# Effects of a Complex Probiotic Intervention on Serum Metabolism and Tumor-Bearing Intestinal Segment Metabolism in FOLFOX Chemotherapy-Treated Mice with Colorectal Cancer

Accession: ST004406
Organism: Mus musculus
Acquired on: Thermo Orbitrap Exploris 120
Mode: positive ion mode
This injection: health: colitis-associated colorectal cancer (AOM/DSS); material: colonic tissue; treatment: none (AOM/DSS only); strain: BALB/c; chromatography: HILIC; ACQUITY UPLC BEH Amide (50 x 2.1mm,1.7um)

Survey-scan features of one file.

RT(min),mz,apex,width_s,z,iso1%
1.80,376.123,4.5e5,6,-,-
1.80,989.596,4.3e5,4,-,-
1.80,647.512,4.0e5,4,-,-
1.80,72.081,3.7e5,30,-,-
1.81,566.417,2.6e6,4,1,29
1.81,876.554,2.1e6,4,1,48
1.81,228.097,1.7e6,5,-,-
1.81,145.072,1.7e6,3,-,-
1.81,598.386,1.5e6,5,1,38
1.81,533.324,1.2e6,5,1,37
1.81,925.603,1.0e6,3,-,-
1.81,596.370,8.8e5,5,-,-
1.81,1013.691,7.1e5,3,-,-
1.81,185.064,6.6e5,4,-,-
1.81,1029.719,5.7e5,4,-,-
1.81,915.617,5.5e5,3,-,-
1.81,184.078,4.3e5,8,-,-
1.81,1039.668,4.1e5,3,-,-
1.81,546.301,3.9e5,5,-,-
1.81,532.280,3.8e5,3,-,-
1.81,197.128,3.4e5,6,-,-
1.81,590.419,3.4e5,3,-,-
1.82,450.297,2.9e6,5,1,21
1.82,504.308,2.2e6,5,1,37
1.82,564.401,2.0e6,5,1,33
1.82,492.308,1.6e6,5,-,-
1.82,957.628,1.4e6,3,-,-
1.82,401.275,9.1e5,5,-,-
1.82,939.579,5.5e5,3,-,-
1.82,500.253,5.0e5,3,-,-
1.82,113.071,5.0e5,26,-,-
1.82,315.108,4.4e5,5,-,-
1.83,933.627,2.2e6,7,1,50
1.83,899.587,1.9e6,3,1,31
1.83,1003.709,1.2e6,6,1,49
1.83,747.601,6.6e5,4,-,-
1.83,484.279,6.1e5,5,-,-
1.83,498.414,4.7e5,3,-,-
1.83,102.066,4.4e5,4,-,-
1.83,181.133,3.1e5,16,-,-
1.85,985.657,1.8e6,7,1,55
1.85,840.574,1.0e6,4,1,58
1.85,588.344,1.0e6,3,-,-
1.85,578.452,9.4e5,3,-,-
1.85,560.368,8.6e5,4,-,-
1.85,751.462,8.3e5,3,-,-
1.85,205.104,8.1e5,3,-,-
1.85,602.350,7.6e5,4,-,-
1.85,973.660,6.7e5,5,-,-
1.85,834.526,6.0e5,3,1,82
1.85,254.117,5.8e5,3,-,-
1.85,362.113,4.9e5,3,-,-
1.85,79.952,4.7e5,3,-,-
1.85,159.112,4.5e5,5,-,-
1.85,133.072,4.0e5,3,-,-
1.85,100.039,3.1e5,28,-,-
1.86,566.453,3.3e6,4,1,29
1.86,478.293,3.2e6,3,1,18
1.86,1073.748,2.8e6,3,1,46
1.86,590.454,2.1e6,4,1,26
1.86,878.572,1.9e6,3,1,48
1.86,717.553,1.6e6,5,-,-
1.86,492.366,1.4e6,4,-,-
1.86,472.398,9.0e5,3,-,-
1.87,582.424,3.1e6,5,1,40
1.87,790.557,3.1e6,3,-,-
1.87,1071.733,2.8e6,3,1,44
1.87,788.544,2.5e6,3,-,-
1.87,464.336,2.3e6,3,1,35
1.87,534.355,2.3e6,4,1,56
1.87,1069.716,1.5e6,3,1,65
1.87,1067.702,1.2e6,3,1,60
1.87,131.094,1.1e6,5,-,-
1.87,116.415,1.1e6,3,-,-
1.87,947.645,1.0e6,3,-,-
1.87,606.363,7.4e5,3,-,-
1.87,586.328,7.0e5,3,-,-
1.87,116.192,6.6e5,3,-,-
1.87,116.527,6.5e5,3,-,-
1.87,160.075,6.3e5,6,-,-
1.87,316.248,4.4e5,3,-,-
1.87,130.840,4.1e5,3,-,-
1.88,1033.717,2.5e6,3,1,45
1.88,706.378,2.4e6,3,-,-
1.88,353.231,2.3e6,5,1,19
1.88,1031.695,1.4e6,3,-,-
1.88,580.409,1.1e6,3,-,-
1.88,532.337,1.0e6,4,-,-
1.88,130.590,5.4e5,3,-,-
1.89,466.352,2.2e6,5,1,32
1.89,1041.684,1.6e6,3,1,82
1.89,554.360,1.2e6,3,-,-
1.89,227.139,9.7e5,8,-,-
1.89,386.289,8.1e5,4,-,-
1.89,342.177,6.4e5,5,-,-
1.90,1005.687,3.9e6,3,1,58
1.90,468.368,2.8e6,4,1,28
1.90,506.324,2.5e6,5,1,47
1.90,542.320,2.1e6,4,-,-
1.90,138.043,1.9e6,7,-,-
1.90,558.295,1.1e6,11,-,-
1.90,548.313,8.7e5,5,-,-
1.91,478.329,3.9e6,5,-,-
1.91,764.421,2.6e6,4,1,30
1.91,237.123,2.2e6,3,-,-
1.91,302.207,1.7e6,4,-,-
1.91,1001.652,1.5e6,3,-,-
1.91,438.320,1.3e6,3,-,-
1.91,797.539,1.2e6,5,-,-
1.91,295.165,1.1e6,5,-,-
1.91,83.379,4.0e5,3,-,-
1.91,124.335,3.8e5,3,-,-
1.92,110.298,2.2e6,3,-,-
1.92,532.375,2.0e6,4,1,32
1.92,124.086,1.9e6,5,-,-
1.92,1013.654,1.5e6,3,-,-
1.92,124.210,1.1e6,3,-,-
1.92,786.402,9.3e5,3,-,-
1.92,124.337,7.6e5,3,-,-
1.92,327.141,6.7e5,9,-,-
1.93,963.634,2.2e6,3,1,54
1.93,267.134,2.1e6,3,-,-
1.93,973.623,1.7e6,2,1,47
1.93,127.097,5.1e5,26,-,-
1.95,546.331,3.7e6,3,1,27
1.95,516.305,3.6e6,3,-,-
1.95,532.279,3.0e6,3,1,22
1.95,504.306,2.8e6,5,-,-
1.95,949.620,2.6e6,3,1,51
1.95,520.282,1.9e6,5,-,-
1.95,492.309,1.6e6,3,-,-
1.95,430.352,1.4e6,4,-,-
1.95,560.154,1.1e6,11,-,-
1.95,382.331,9.9e5,6,-,-
1.95,935.602,9.2e5,3,-,-
1.95,428.337,7.6e5,3,-,-
1.95,772.386,4.9e5,3,-,-
1.96,485.235,2.3e6,3,-,-
1.96,285.082,1.3e6,4,-,-
1.96,247.115,1.3e6,3,-,-
1.96,138.054,1.2e6,5,-,-
1.96,746.373,9.2e5,3,-,-
1.96,576.127,9.1e5,10,-,-
1.96,314.145,8.3e5,9,-,-
1.96,116.107,7.9e5,7,-,-
1.96,141.138,6.0e5,25,-,-
1.97,907.577,2.5e6,3,-,-
1.97,935.651,2.2e6,2,-,-
1.97,395.290,2.0e6,3,1,27
1.97,560.335,2.0e6,3,1,25
1.97,381.311,2.0e6,3,-,-
1.97,436.282,1.5e6,3,1,28
1.97,170.117,1.4e6,5,-,-
1.97,120.102,1.2e6,7,-,-
1.97,188.128,1.1e6,5,-,-
1.97,540.365,8.0e5,3,-,-
1.97,212.091,5.1e5,4,-,-
1.97,120.591,4.6e5,3,-,-
1.97,551.390,4.1e5,3,-,-
1.97,166.122,3.8e5,4,-,-
1.97,788.543,3.4e5,5,-,-
1.97,787.603,3.3e5,5,-,-
1.98,476.275,3.5e6,3,1,27
1.98,379.295,3.1e6,3,1,26
1.98,734.410,3.1e6,3,1,36
1.98,490.290,2.8e6,3,1,29
1.98,584.371,2.5e6,3,1,35
1.98,492.249,2.0e6,3,1,28
1.98,720.357,1.7e6,3,1,38
1.98,919.615,1.6e6,3,-,-
1.98,905.560,1.1e6,3,-,-
1.98,917.598,6.9e5,3,-,-
1.98,285.071,6.8e5,4,-,-
1.98,744.355,6.1e5,3,-,-
1.99,402.321,2.7e6,3,1,20
1.99,502.326,2.6e6,3,1,26
1.99,518.300,1.6e6,3,-,-
1.99,488.311,1.5e6,3,1,34
1.99,490.327,1.3e6,4,1,30
1.99,474.259,9.4e5,4,-,-
1.99,506.302,8.2e5,3,-,-
1.99,490.232,6.4e5,3,-,-
2.00,155.129,4.0e6,19,1,7
2.00,575.124,3.6e6,11,-,-
2.00,288.217,3.1e6,3,1,16
2.00,559.151,3.1e6,11,-,-
2.00,404.142,1.8e6,9,1,19
2.00,380.131,1.7e6,9,1,19
2.00,128.143,7.3e5,21,-,-
2.00,357.117,7.1e5,3,-,-
2.00,332.096,6.5e5,11,-,-
2.00,364.234,6.1e5,2,-,-
2.00,358.258,5.2e5,4,-,-
2.00,393.275,4.1e5,3,-,-
2.00,210.110,4.0e5,6,-,-
2.00,319.161,3.8e5,3,-,-
2.00,400.306,3.5e5,3,-,-
2.00,182.081,3.2e5,3,-,-
2.01,476.311,2.4e6,4,-,-
2.01,196.080,2.4e6,5,-,-
